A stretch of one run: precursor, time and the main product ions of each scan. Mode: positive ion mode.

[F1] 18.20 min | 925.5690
243.1204; 14.3 / 287.1462; 16.6 / 375.1985; 16.9 / 419.2255; 14.3 / 667.3497; 14.4 / 767.4393; 98.5 / 768.4426; 40.2 / 783.4337; 100.0 / 784.4380; 33.2 / 925.5673; 19.5

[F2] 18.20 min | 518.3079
197.0785; 13.7 / 199.1322; 15.1 / 331.1727; 13.9 / 389.1964; 27.0 / 439.2394; 100.0 / 439.7428; 46.6 / 447.2379; 69.3 / 447.7386; 33.2 / 448.2405; 15.0 / 463.2508; 22.2

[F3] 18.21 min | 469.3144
89.0597; 2.6 / 199.1332; 6.9 / 467.2900; 9.8 / 467.7905; 7.9 / 469.3138; 100.0

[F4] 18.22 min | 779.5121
133.0857; 4.2 / 177.1119; 3.8 / 199.1334; 4.3 / 305.2477; 19.1 / 306.2499; 6.5 / 779.5114; 100.0

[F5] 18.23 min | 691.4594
89.0596; 3.2 / 206.1293; 3.4 / 305.2475; 10.5 / 309.2786; 4.7 / 691.4597; 100.0

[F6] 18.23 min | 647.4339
305.2480; 5.8 / 309.2765; 3.6 / 645.4011; 4.4 / 647.4335; 100.0

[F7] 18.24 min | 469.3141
89.0599; 2.4 / 179.1074; 1.8 / 255.2315; 2.2 / 467.2907; 20.5 / 467.7925; 11.1 / 469.3146; 100.0

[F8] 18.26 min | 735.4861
133.0867; 1.8 / 305.2477; 5.7 / 735.4860; 100.0

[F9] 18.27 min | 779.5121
305.2482; 6.7 / 779.5128; 100.0

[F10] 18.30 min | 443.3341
170.0552; 7.9 / 183.0633; 4.4 / 239.1264; 3.0 / 255.2315; 2.8 / 283.1508; 5.5 / 443.3342; 100.0

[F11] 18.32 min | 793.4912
200.1023; 8.6 / 243.1205; 9.6 / 287.1462; 13.6 / 331.1722; 7.5 / 375.1990; 7.6 / 535.2729; 9.6 / 635.3600; 80.9 / 636.3636; 26.6 / 651.3553; 100.0 / 652.3586; 33.2

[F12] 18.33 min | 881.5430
271.1513; 8.6 / 331.1729; 12.6 / 375.1979; 8.2 / 551.3036; 9.1 / 723.4127; 83.7 / 724.4153; 32.1 / 739.4072; 100.0 / 740.4103; 37.7 / 741.4139; 9.9 / 881.5425; 9.1

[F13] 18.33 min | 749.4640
230.1122; 8.2 / 243.1203; 13.4 / 287.1467; 10.8 / 331.1724; 8.2 / 419.2249; 7.3 / 491.2460; 8.8 / 591.3348; 83.9 / 592.3384; 28.4 / 607.3292; 100.0 / 608.3329; 28.0

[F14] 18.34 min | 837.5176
200.1022; 9.1 / 214.1177; 9.0 / 287.1468; 14.7 / 331.1730; 11.2 / 375.1986; 9.7 / 579.2980; 9.2 / 679.3868; 82.7 / 680.3906; 28.1 / 695.3816; 100.0 / 696.3848; 34.9

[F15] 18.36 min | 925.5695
271.1519; 9.4 / 287.1462; 8.5 / 331.1731; 8.5 / 375.1990; 9.4 / 767.4383; 86.6 / 768.4424; 33.0 / 783.4338; 100.0 / 784.4370; 36.2 / 785.4391; 9.0 / 925.5683; 8.7

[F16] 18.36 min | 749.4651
200.1014; 10.8 / 230.1125; 9.2 / 243.1203; 13.1 / 285.1305; 8.5 / 287.1468; 12.3 / 331.1733; 9.8 / 591.3342; 88.9 / 592.3376; 25.5 / 607.3290; 100.0 / 608.3328; 29.2

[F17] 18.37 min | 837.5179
200.1021; 9.4 / 243.1205; 9.9 / 287.1467; 14.6 / 331.1727; 10.3 / 507.2768; 9.0 / 579.2975; 9.1 / 679.3861; 85.0 / 680.3893; 27.6 / 695.3808; 100.0 / 696.3845; 33.7

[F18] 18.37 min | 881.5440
214.1178; 8.2 / 271.1515; 9.1 / 287.1466; 8.7 / 331.1726; 10.3 / 375.1996; 8.1 / 623.3231; 8.7 / 723.4120; 81.1 / 724.4161; 30.9 / 739.4073; 100.0 / 740.4109; 35.2

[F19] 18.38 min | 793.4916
200.1016; 8.2 / 243.1201; 10.2 / 287.1464; 13.3 / 331.1725; 9.5 / 535.2723; 9.0 / 635.3600; 83.4 / 636.3632; 27.1 / 651.3550; 100.0 / 652.3586; 33.3 / 653.3602; 7.6

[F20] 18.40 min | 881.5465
287.1466; 9.1 / 331.1728; 12.3 / 375.1988; 8.7 / 551.3025; 8.8 / 623.3250; 9.6 / 723.4130; 84.2 / 724.4169; 31.2 / 739.4083; 100.0 / 740.4118; 36.7 / 741.4139; 8.6

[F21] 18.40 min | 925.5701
214.1178; 9.9 / 243.1204; 9.8 / 271.1520; 9.9 / 287.1464; 9.3 / 767.4391; 93.7 / 768.4426; 31.8 / 783.4337; 100.0 / 784.4382; 38.4 / 785.4404; 9.8 / 925.5697; 10.2

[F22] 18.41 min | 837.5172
243.1201; 8.5 / 271.1519; 9.3 / 287.1464; 14.3 / 331.1729; 13.8 / 579.2979; 9.2 / 679.3867; 89.4 / 680.3896; 32.1 / 681.3927; 9.1 / 695.3815; 100.0 / 696.3848; 38.8

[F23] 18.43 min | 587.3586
89.0601; 4.6 / 215.1283; 6.0 / 505.7802; 6.0 / 513.7787; 7.5 / 514.2780; 4.1 / 587.3582; 100.0

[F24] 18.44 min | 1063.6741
1063.6736; 100.0

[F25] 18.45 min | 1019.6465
1019.6471; 100.0

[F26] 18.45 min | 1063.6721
1063.6721; 100.0

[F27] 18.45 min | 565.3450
215.1276; 4.6 / 226.9511; 11.0 / 491.7677; 5.3 / 565.3451; 100.0

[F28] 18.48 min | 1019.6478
1019.6467; 100.0

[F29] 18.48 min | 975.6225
975.6210; 100.0

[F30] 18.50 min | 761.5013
226.9515; 2.6 / 301.1418; 3.1 / 761.5019; 100.0

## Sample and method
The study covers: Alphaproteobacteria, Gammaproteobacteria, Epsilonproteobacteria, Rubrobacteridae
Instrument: maXis
Run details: method: C18 reversed phase, positive ESI, maXis QToF; extract: acetone extract of biomass; material: bacterial cells
Dataset: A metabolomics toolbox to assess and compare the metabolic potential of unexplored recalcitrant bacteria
